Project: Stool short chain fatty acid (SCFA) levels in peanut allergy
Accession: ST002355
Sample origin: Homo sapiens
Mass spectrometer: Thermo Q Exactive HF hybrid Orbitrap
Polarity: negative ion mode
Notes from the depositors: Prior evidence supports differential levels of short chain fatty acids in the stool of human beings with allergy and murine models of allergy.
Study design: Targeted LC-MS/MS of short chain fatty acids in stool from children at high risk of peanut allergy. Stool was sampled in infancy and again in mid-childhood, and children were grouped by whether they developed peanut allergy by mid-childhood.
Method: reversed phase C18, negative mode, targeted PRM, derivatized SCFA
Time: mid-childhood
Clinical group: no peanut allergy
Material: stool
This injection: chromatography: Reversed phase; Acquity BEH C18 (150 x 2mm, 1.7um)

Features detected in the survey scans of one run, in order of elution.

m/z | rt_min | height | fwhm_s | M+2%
221.0870 | 9.85 | 5.1e4 | 7 | -
292.1318 | 9.85 | 4.9e4 | 5 | -
299.1010 | 9.85 | 4.8e4 | 7 | -
256.1033 | 9.85 | 4.6e4 | 5 | -
239.1152 | 9.85 | 4.2e4 | 4 | -
310.1166 | 9.86 | 5.0e4 | 8 | -
161.0114 | 9.86 | 4.9e4 | 12 | -
160.0871 | 9.86 | 4.8e4 | 5 | -
239.0937 | 9.86 | 4.6e4 | 4 | -
213.0628 | 9.86 | 4.2e4 | 5 | -
285.1217 | 9.86 | 4.0e4 | 5 | -
180.0883 | 9.87 | 4.6e4 | 3 | -
302.1260 | 9.87 | 4.5e4 | 3 | -
315.1326 | 9.89 | 4.6e4 | 6 | -
159.0402 | 9.90 | 5.1e4 | 5 | -
166.0250 | 9.91 | 5.0e4 | 5 | -
380.1593 | 9.91 | 4.7e4 | 4 | -
188.0674 | 9.91 | 4.3e4 | 3 | -
305.1369 | 9.91 | 4.3e4 | 5 | -
163.0981 | 9.93 | 4.8e4 | 2 | -
203.9391 | 9.93 | 3.9e4 | 3 | -
176.0224 | 9.93 | 3.8e4 | 1 | -
319.1062 | 9.94 | 4.9e4 | 6 | -
350.1373 | 9.94 | 4.1e4 | 3 | -
255.0888 | 9.95 | 5.1e4 | 2 | -
291.1002 | 9.95 | 5.0e4 | 2 | -
318.1110 | 9.95 | 4.6e4 | 4 | -
229.1205 | 9.95 | 4.6e4 | 9 | -
243.0631 | 9.97 | 4.3e4 | 2 | -
211.0389 | 9.97 | 4.7e4 | 2 | -
172.0720 | 9.97 | 4.5e4 | 6 | -
201.0970 | 9.97 | 4.3e4 | 2 | -
268.1055 | 9.98 | 5.1e4 | 5 | -
302.1261 | 9.98 | 4.8e4 | 6 | -
165.0297 | 9.98 | 4.1e4 | 8 | -
345.1319 | 9.98 | 5.1e4 | 12 | -
212.9826 | 9.98 | 4.3e4 | 3 | -
230.0874 | 10.00 | 5.1e4 | 3 | -
221.0870 | 10.00 | 4.7e4 | 2 | -
380.1592 | 10.00 | 4.4e4 | 3 | -
233.9845 | 10.00 | 4.1e4 | 13 | -
313.1421 | 10.00 | 4.2e4 | 7 | -
203.1046 | 10.00 | 4.1e4 | 7 | -
174.0859 | 10.03 | 5.1e4 | 17 | -
229.1205 | 10.03 | 4.1e4 | 4 | -
277.1843 | 10.03 | 4.8e4 | 6 | -
172.0720 | 10.03 | 4.7e4 | 2 | -
151.0252 | 10.03 | 4.1e4 | 5 | -
163.0981 | 10.04 | 4.4e4 | 4 | -
188.0226 | 10.04 | 3.8e4 | 5 | -
282.1208 | 10.05 | 4.2e4 | 3 | -
290.1010 | 10.05 | 4.0e4 | 5 | -
326.1012 | 10.06 | 3.6e4 | 3 | -
180.0520 | 10.07 | 4.8e4 | 5 | -
334.1271 | 10.08 | 4.7e4 | 3 | -
242.1159 | 10.08 | 4.4e4 | 4 | -
319.1424 | 10.08 | 4.2e4 | 2 | -
319.1062 | 10.08 | 3.9e4 | 3 | -
184.9153 | 10.10 | 3.9e4 | 3 | -
332.1115 | 10.12 | 4.5e4 | 6 | -
161.0712 | 10.12 | 4.5e4 | 6 | -
274.1312 | 10.12 | 4.2e4 | 9 | -
320.1373 | 10.13 | 5.0e4 | 2 | -
168.0559 | 10.13 | 4.9e4 | 5 | -
212.9826 | 10.13 | 4.5e4 | 6 | -
380.1592 | 10.13 | 5.1e4 | 5 | -
244.1031 | 10.13 | 4.9e4 | 11 | -
233.1545 | 10.13 | 4.7e4 | 11 | -
354.1433 | 10.13 | 4.5e4 | 4 | -
282.1208 | 10.13 | 4.3e4 | 4 | -
263.0787 | 10.15 | 5.1e4 | 12 | -
214.0923 | 10.15 | 4.7e4 | 3 | -
163.0981 | 10.15 | 4.0e4 | 2 | -
360.1428 | 10.16 | 4.7e4 | 4 | -
166.0249 | 10.16 | 4.6e4 | 2 | -
159.0402 | 10.16 | 4.4e4 | 10 | -
164.9467 | 10.18 | 4.4e4 | 3 | -
301.1419 | 10.18 | 5.1e4 | 9 | -
211.0389 | 10.18 | 4.8e4 | 10 | -
311.1688 | 10.19 | 4.1e4 | 4 | -
173.0575 | 10.19 | 4.9e4 | 6 | -
242.0873 | 10.19 | 4.9e4 | 6 | -
269.0897 | 10.20 | 4.9e4 | 2 | -
332.1114 | 10.20 | 4.3e4 | 3 | -
308.1005 | 10.25 | 5.1e4 | 5 | -
263.0788 | 10.25 | 4.9e4 | 6 | -
302.1259 | 10.25 | 4.8e4 | 3 | -
320.1371 | 10.25 | 4.6e4 | 4 | -
199.0832 | 10.25 | 4.3e4 | 6 | -
190.0383 | 10.25 | 4.3e4 | 7 | -
277.1843 | 10.27 | 5.0e4 | 5 | -
159.9784 | 10.27 | 4.6e4 | 4 | -
233.9845 | 10.28 | 4.7e4 | 3 | -
233.1545 | 10.28 | 4.3e4 | 3 | -
263.1151 | 10.29 | 4.9e4 | 11 | -
188.0226 | 10.30 | 4.5e4 | 4 | -
261.0895 | 10.31 | 4.5e4 | 3 | -
167.0930 | 10.31 | 4.3e4 | 7 | -
176.0224 | 10.32 | 4.8e4 | 3 | -
189.0605 | 10.32 | 5.1e4 | 10 | -
161.0558 | 10.32 | 4.9e4 | 17 | -
175.0506 | 10.32 | 4.7e4 | 5 | -
301.1168 | 10.33 | 4.6e4 | 3 | -
172.0720 | 10.34 | 5.0e4 | 5 | -
302.1259 | 10.34 | 5.0e4 | 5 | -
263.0788 | 10.36 | 5.2e4 | 3 | -
273.0743 | 10.36 | 4.7e4 | 4 | -
199.0833 | 10.37 | 5.0e4 | 2 | -
230.0874 | 10.39 | 5.0e4 | 3 | -
226.0924 | 10.39 | 5.0e4 | 7 | -
274.1311 | 10.40 | 5.1e4 | 7 | -
213.0527 | 10.41 | 4.8e4 | 3 | -
166.0249 | 10.42 | 5.1e4 | 6 | -
251.0899 | 10.42 | 4.9e4 | 3 | -
154.0249 | 10.42 | 4.9e4 | 4 | -
268.1205 | 10.42 | 4.5e4 | 4 | -
261.0896 | 10.43 | 5.1e4 | 11 | -
281.0794 | 10.44 | 4.8e4 | 4 | -
227.0573 | 10.47 | 5.1e4 | 2 | -
264.0740 | 10.47 | 4.9e4 | 6 | -
255.1101 | 10.47 | 4.8e4 | 3 | -
364.1280 | 10.47 | 4.4e4 | 3 | -
190.0383 | 10.48 | 4.9e4 | 16 | -
302.1259 | 10.48 | 4.3e4 | 3 | -
212.9826 | 10.48 | 4.7e4 | 6 | -
175.0506 | 10.48 | 4.6e4 | 1 | -
320.1376 | 10.48 | 4.2e4 | 3 | -
214.0923 | 10.49 | 5.1e4 | 11 | -
349.1170 | 10.49 | 4.9e4 | 5 | -
234.0784 | 10.49 | 3.9e4 | 5 | -
230.0783 | 10.52 | 4.0e4 | 4 | -
251.0899 | 10.53 | 4.7e4 | 2 | -
176.0224 | 10.53 | 3.7e4 | 4 | -
326.1878 | 10.54 | 4.9e4 | 3 | -
167.0930 | 10.54 | 4.3e4 | 4 | -
233.1545 | 10.54 | 3.9e4 | 5 | -
346.1270 | 10.56 | 5.0e4 | 7 | -
290.1009 | 10.56 | 4.9e4 | 4 | -
363.1435 | 10.56 | 4.9e4 | 3 | -
255.1101 | 10.56 | 4.7e4 | 3 | -
239.1149 | 10.56 | 4.2e4 | 3 | -
340.1528 | 10.59 | 5.0e4 | 10 | -
231.1077 | 10.59 | 4.9e4 | 6 | -
242.0873 | 10.59 | 4.8e4 | 6 | -
202.0386 | 10.59 | 4.8e4 | 16 | -
364.1281 | 10.60 | 5.1e4 | 4 | -
299.1010 | 10.60 | 4.6e4 | 5 | -
188.0672 | 10.60 | 4.6e4 | 4 | -
281.0898 | 10.61 | 5.1e4 | 14 | -
180.0883 | 10.61 | 5.1e4 | 7 | -
305.1369 | 10.61 | 5.0e4 | 11 | -
349.1170 | 10.61 | 4.8e4 | 5 | -
332.1378 | 10.61 | 4.2e4 | 8 | -
340.1275 | 10.61 | 4.2e4 | 4 | -
227.0573 | 10.62 | 4.9e4 | 8 | -
320.1374 | 10.63 | 4.9e4 | 4 | -
163.0253 | 10.65 | 5.0e4 | 7 | -
172.0720 | 10.65 | 4.9e4 | 3 | -
274.1312 | 10.65 | 4.8e4 | 4 | -
233.9845 | 10.65 | 4.1e4 | 2 | -
311.1013 | 10.66 | 4.8e4 | 11 | -
165.0297 | 10.67 | 4.7e4 | 1 | -
380.1594 | 10.69 | 5.0e4 | 2 | -
319.1426 | 10.70 | 4.9e4 | 7 | -
332.1379 | 10.72 | 4.3e4 | 2 | -
175.9587 | 10.72 | 3.5e4 | 4 | -
162.0857 | 10.72 | 4.5e4 | 2 | -
367.1275 | 10.73 | 4.7e4 | 12 | -
313.1420 | 10.73 | 4.2e4 | 2 | -
211.0985 | 10.73 | 4.1e4 | 5 | -
317.1269 | 10.74 | 5.0e4 | 9 | -
363.1435 | 10.74 | 4.7e4 | 3 | -
315.1326 | 10.75 | 4.5e4 | 11 | -
311.1012 | 10.75 | 4.2e4 | 6 | -
156.0769 | 10.76 | 4.9e4 | 5 | -
203.1046 | 10.78 | 5.1e4 | 4 | -
380.1592 | 10.78 | 5.0e4 | 7 | -
305.1369 | 10.79 | 5.1e4 | 8 | -
281.0795 | 10.80 | 4.9e4 | 4 | -
392.1595 | 10.81 | 4.5e4 | 5 | -
251.0927 | 10.83 | 3.9e4 | 3 | -
269.0898 | 10.84 | 4.8e4 | 3 | -
293.1795 | 10.84 | 3.7e4 | 2 | -
256.1031 | 10.85 | 5.2e4 | 4 | -
159.9785 | 10.85 | 4.8e4 | 7 | -
319.1426 | 10.86 | 5.1e4 | 8 | -
202.0386 | 10.86 | 4.6e4 | 6 | -
252.0739 | 10.86 | 4.3e4 | 3 | -
301.1167 | 10.86 | 4.1e4 | 6 | -
344.1113 | 10.88 | 4.7e4 | 3 | -
233.9844 | 10.88 | 4.7e4 | 3 | -
313.1420 | 10.88 | 4.4e4 | 7 | -
305.1369 | 10.88 | 4.4e4 | 4 | -
212.9826 | 10.88 | 4.2e4 | 6 | -
261.0895 | 10.90 | 5.2e4 | 5 | -
263.1263 | 10.90 | 5.1e4 | 4 | -
300.1104 | 10.90 | 5.0e4 | 6 | -
299.1011 | 10.90 | 4.8e4 | 6 | -
242.0874 | 10.90 | 4.5e4 | 4 | -
199.0832 | 10.91 | 5.0e4 | 3 | -
332.1116 | 10.93 | 4.6e4 | 3 | -
165.0297 | 10.94 | 4.4e4 | 3 | -
381.1433 | 10.95 | 4.8e4 | 4 | -
